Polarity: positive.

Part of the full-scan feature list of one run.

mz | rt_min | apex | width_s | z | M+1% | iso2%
165.128 | 7.50 | 2.5e1 | 8 | - | - | -
100.508 | 7.51 | 2.1e1 | 6 | - | - | -
145.931 | 7.51 | 1.9e1 | 3 | - | - | -
100.017 | 7.51 | 8.1e0 | 5 | - | - | -
294.143 | 7.51 | 4.1e0 | 4 | - | - | -
143.960 | 7.52 | 2.1e1 | 8 | - | - | -
100.511 | 7.52 | 1.6e1 | 6 | - | - | -
139.026 | 7.53 | 4.1e0 | 3 | - | - | -
144.993 | 7.53 | 4.1e0 | 3 | - | - | -
296.234 | 7.54 | 2.0e1 | 4 | - | - | -
111.522 | 7.54 | 1.0e1 | 4 | - | - | -
389.156 | 7.54 | 9.1e0 | 3 | - | - | -
159.118 | 7.54 | 8.1e0 | 5 | - | - | -
353.234 | 7.55 | 3.8e1 | 8 | - | - | -
366.156 | 7.55 | 3.4e1 | 3 | - | - | -
714.399 | 7.55 | 2.8e1 | 4 | 1 | 64 | -
613.300 | 7.55 | 1.1e1 | 4 | - | - | -
112.964 | 7.55 | 1.0e1 | 4 | - | - | -
182.983 | 7.56 | 2.4e1 | 9 | - | - | -
177.131 | 7.56 | 1.9e1 | 3 | - | - | -
266.068 | 7.57 | 3.7e1 | 8 | - | - | -
612.287 | 7.57 | 1.5e1 | 5 | - | - | -
147.969 | 7.57 | 5.2e0 | 4 | - | - | -
149.135 | 7.59 | 2.3e1 | 4 | - | - | -
156.974 | 7.59 | 1.5e1 | 10 | - | - | -
117.961 | 7.59 | 1.0e1 | 9 | - | - | -
426.169 | 7.59 | 9.1e0 | 5 | - | - | -
140.998 | 7.59 | 7.1e0 | 8 | - | - | -
110.517 | 7.60 | 5.1e0 | 6 | - | - | -
171.996 | 7.61 | 1.5e1 | 4 | - | - | -
159.971 | 7.61 | 1.4e1 | 3 | - | - | -
156.968 | 7.61 | 1.3e1 | 3 | - | - | -
387.161 | 7.62 | 1.3e1 | 5 | - | - | -
143.956 | 7.62 | 1.2e1 | 6 | - | - | -
600.335 | 7.64 | 1.1e1 | 5 | - | - | -
481.298 | 7.64 | 8.1e0 | 4 | - | - | -
130.013 | 7.64 | 8.1e0 | 3 | - | - | -
307.093 | 7.64 | 1.9e1 | 4 | - | - | -
105.072 | 7.64 | 1.1e1 | 7 | - | - | -
387.177 | 7.65 | 1.5e1 | 4 | - | - | -
133.102 | 7.65 | 1.5e1 | 6 | - | - | -
109.102 | 7.65 | 1.2e1 | 5 | - | - | -
485.253 | 7.66 | 2.6e1 | 7 | - | - | -
119.085 | 7.66 | 1.6e1 | 7 | - | - | -
121.105 | 7.66 | 1.1e1 | 7 | - | - | -
268.080 | 7.67 | 2.6e1 | 5 | - | - | -
117.937 | 7.67 | 7.1e0 | 11 | - | - | -
111.986 | 7.70 | 2.6e1 | 10 | - | - | -
126.964 | 7.70 | 8.6e0 | 5 | - | - | -
187.957 | 7.70 | 7.1e0 | 2 | - | - | -
102.094 | 7.70 | 7.1e0 | 6 | - | - | -
100.011 | 7.70 | 6.1e0 | 6 | - | - | -
100.511 | 7.70 | 1.7e1 | 2 | - | - | -
115.966 | 7.71 | 2.5e1 | 10 | - | - | -
258.893 | 7.71 | 1.2e1 | 3 | 1 | 25 | -
101.507 | 7.71 | 4.1e0 | 7 | - | - | -
159.972 | 7.72 | 1.6e1 | 4 | - | - | -
143.963 | 7.72 | 1.2e1 | 3 | - | - | -
149.955 | 7.72 | 6.1e0 | 3 | - | - | -
158.004 | 7.73 | 1.6e1 | 5 | - | - | -
171.992 | 7.73 | 1.3e1 | 5 | - | - | -
155.981 | 7.73 | 6.1e0 | 3 | - | - | -
169.982 | 7.74 | 2.2e1 | 5 | - | - | -
114.968 | 7.74 | 9.2e0 | 4 | - | - | -
105.069 | 7.74 | 7.1e0 | 3 | - | - | -
621.943 | 7.75 | 7.1e0 | 2 | - | - | -
241.890 | 7.76 | 1.7e1 | 8 | - | - | -
258.885 | 7.76 | 9.6e0 | 5 | - | - | -
310.107 | 7.76 | 8.1e0 | 4 | - | - | -
162.145 | 7.77 | 1.4e1 | 3 | - | - | -
113.012 | 7.78 | 8.1e0 | 8 | - | - | -
123.090 | 7.78 | 3.0e0 | 4 | - | - | -
188.976 | 7.78 | 2.0e0 | 3 | - | - | -
142.970 | 7.79 | 8.1e0 | 4 | - | - | -
153.012 | 7.80 | 2.0e0 | 7 | - | - | -
169.978 | 7.81 | 2.3e1 | 8 | - | - | -
100.512 | 7.81 | 1.7e1 | 4 | - | - | -
158.001 | 7.81 | 1.5e1 | 5 | - | - | -
112.519 | 7.81 | 1.3e1 | 5 | - | - | -
303.888 | 7.81 | 1.3e1 | 4 | - | - | -
102.092 | 7.82 | 7.1e0 | 11 | - | - | -
108.963 | 7.83 | 3.0e0 | 4 | - | - | -
101.009 | 7.84 | 4.1e0 | 4 | - | - | -
109.518 | 7.84 | 4.1e0 | 6 | - | - | -
282.907 | 7.84 | 4.1e0 | 4 | - | - | -
427.139 | 7.85 | 3.0e0 | 3 | - | - | -
114.970 | 7.86 | 1.1e1 | 6 | - | - | -
125.968 | 7.86 | 7.1e0 | 5 | - | - | -
102.033 | 7.86 | 4.1e0 | 6 | - | - | -
257.225 | 7.86 | 1.6e1 | 5 | - | - | -
144.979 | 7.86 | 4.1e0 | 4 | - | - | -
682.284 | 7.87 | 1.2e1 | 8 | - | - | -
142.980 | 7.87 | 8.8e0 | 5 | - | - | -
608.201 | 7.87 | 2.0e0 | 4 | - | - | -
680.280 | 7.90 | 1.2e1 | 7 | - | - | -
102.509 | 7.90 | 4.1e0 | 5 | - | - | -
184.985 | 7.91 | 1.8e1 | 4 | - | - | -
126.959 | 7.91 | 8.1e0 | 4 | - | - | -
111.520 | 7.91 | 1.6e1 | 7 | - | - | -
100.008 | 7.91 | 8.1e0 | 4 | - | - | -
138.975 | 7.91 | 4.1e0 | 5 | - | - | -
639.250 | 7.92 | 2.5e1 | 4 | - | - | -
154.994 | 7.92 | 2.2e1 | 4 | - | - | -
636.234 | 7.92 | 1.3e1 | 4 | - | - | -
171.997 | 7.94 | 1.6e1 | 3 | - | - | -
158.002 | 7.94 | 1.5e1 | 4 | - | - | -
486.307 | 7.94 | 3.0e0 | 7 | - | - | -
111.982 | 7.95 | 3.1e1 | 9 | - | - | -
112.964 | 7.95 | 1.7e1 | 5 | - | - | -
302.259 | 7.96 | 1.1e1 | 6 | - | - | -
531.291 | 7.97 | 2.1e1 | 4 | - | - | -
139.982 | 7.97 | 2.2e1 | 4 | - | - | -
158.002 | 7.97 | 1.5e1 | 4 | - | - | -
149.944 | 7.97 | 5.1e0 | 4 | - | - | -
179.993 | 7.97 | 3.0e0 | 4 | - | - | -
566.300 | 7.98 | 3.0e0 | 5 | - | - | -
159.970 | 8.00 | 1.4e1 | 5 | - | - | -
190.951 | 8.00 | 2.0e0 | 3 | - | - | -
283.253 | 8.01 | 1.2e1 | 3 | - | - | -
130.008 | 8.02 | 1.0e1 | 7 | - | - | -
138.979 | 8.02 | 6.1e0 | 5 | - | - | -
566.300 | 8.02 | 3.0e0 | 5 | - | - | -
154.991 | 8.02 | 1.7e1 | 4 | - | - | -
116.970 | 8.02 | 2.0e0 | 3 | - | - | -
143.962 | 8.03 | 1.6e1 | 6 | - | - | -
113.018 | 8.03 | 1.1e1 | 6 | - | - | -
697.277 | 8.03 | 2.0e0 | 5 | - | - | -
532.282 | 8.04 | 1.1e1 | 5 | - | - | -
187.954 | 8.04 | 5.4e0 | 3 | - | - | -
101.505 | 8.04 | 4.1e0 | 7 | - | - | -
112.966 | 8.05 | 1.2e1 | 5 | - | - | -
283.238 | 8.05 | 8.1e0 | 4 | - | - | -
117.936 | 8.05 | 7.4e0 | 8 | - | - | -
249.066 | 8.05 | 3.0e0 | 4 | - | - | -
112.519 | 8.06 | 1.0e1 | 10 | - | - | -
124.958 | 8.06 | 5.1e0 | 3 | - | - | -
115.965 | 8.07 | 2.0e1 | 15 | - | - | -
110.521 | 8.07 | 6.1e0 | 3 | - | - | -
311.108 | 8.07 | 2.0e0 | 5 | - | - | -
137.960 | 8.08 | 5.3e0 | 3 | - | - | -
102.030 | 8.09 | 3.0e0 | 4 | - | - | -
143.958 | 8.11 | 2.0e1 | 5 | - | - | -
156.978 | 8.12 | 1.9e1 | 4 | - | - | -
275.894 | 8.12 | 1.1e1 | 5 | - | - | -
101.010 | 8.12 | 5.1e0 | 5 | - | - | -
111.522 | 8.13 | 1.8e1 | 10 | - | - | -
171.993 | 8.13 | 2.2e1 | 7 | - | - | -
101.508 | 8.13 | 6.1e0 | 4 | - | - | -
111.982 | 8.14 | 2.5e1 | 3 | - | - | -
153.010 | 8.15 | 4.1e0 | 5 | - | - | -
371.843 | 8.16 | 4.1e0 | 3 | - | - | -
236.948 | 8.18 | 9.1e0 | 4 | - | - | -
102.512 | 8.18 | 2.0e0 | 4 | - | - | -
117.963 | 8.19 | 1.1e1 | 6 | - | - | -
144.989 | 8.19 | 6.1e0 | 4 | - | - | -
156.008 | 8.21 | 3.0e0 | 5 | - | - | -
213.903 | 8.21 | 3.0e0 | 3 | - | - | -
156.972 | 8.22 | 2.1e1 | 5 | - | - | -
101.504 | 8.22 | 6.1e0 | 6 | - | - | -
111.519 | 8.23 | 1.2e1 | 5 | - | - | -
110.524 | 8.23 | 3.9e0 | 5 | - | - | -
155.000 | 8.24 | 2.5e1 | 7 | - | - | -
241.891 | 8.24 | 2.2e1 | 5 | - | - | -
100.013 | 8.24 | 9.1e0 | 10 | - | - | -
169.978 | 8.24 | 1.7e1 | 5 | - | - | -
129.954 | 8.24 | 4.1e0 | 4 | - | - | -
115.961 | 8.25 | 2.0e1 | 4 | - | - | -
113.016 | 8.25 | 1.2e1 | 4 | - | - | -
102.094 | 8.25 | 5.1e0 | 5 | - | - | -
137.994 | 8.25 | 3.0e0 | 5 | - | - | -
263.869 | 8.25 | 2.0e0 | 4 | - | - | -
147.969 | 8.26 | 6.1e0 | 4 | - | - | -
286.887 | 8.26 | 3.0e0 | 5 | - | - | -
139.991 | 8.27 | 2.6e1 | 4 | - | - | -
137.967 | 8.27 | 8.2e0 | 4 | - | - | -
149.951 | 8.27 | 6.1e0 | 7 | - | - | -
149.961 | 8.28 | 7.3e0 | 6 | - | - | -
228.200 | 8.29 | 2.0e1 | 8 | - | - | -
110.518 | 8.29 | 4.1e0 | 2 | - | - | -
190.976 | 8.29 | 3.0e0 | 3 | - | - | -
242.883 | 8.30 | 6.1e0 | 4 | - | - | -
101.013 | 8.30 | 3.0e0 | 5 | - | - | -
111.986 | 8.31 | 2.4e1 | 20 | - | - | -
112.519 | 8.32 | 9.1e0 | 4 | - | - | -
152.997 | 8.32 | 3.0e0 | 7 | - | - | -
182.985 | 8.33 | 2.5e1 | 6 | - | - | -
139.993 | 8.33 | 2.4e1 | 5 | - | - | -
169.982 | 8.34 | 1.9e1 | 5 | - | - | -
165.988 | 8.34 | 9.1e0 | 6 | - | - | -
158.003 | 8.35 | 1.5e1 | 8 | - | - | -
201.007 | 8.35 | 1.2e1 | 4 | - | - | -
185.987 | 8.35 | 5.1e0 | 4 | - | - | -
239.890 | 8.35 | 5.1e0 | 3 | - | - | -
130.006 | 8.35 | 1.0e1 | 6 | - | - | -
109.025 | 8.35 | 4.1e0 | 3 | - | - | -
114.016 | 8.36 | 7.1e0 | 4 | - | - | -
110.514 | 8.36 | 6.1e0 | 3 | - | - | -
143.963 | 8.37 | 2.0e1 | 7 | - | - | -
127.966 | 8.37 | 6.1e0 | 5 | - | - | -
366.126 | 8.37 | 3.0e0 | 4 | - | - | -
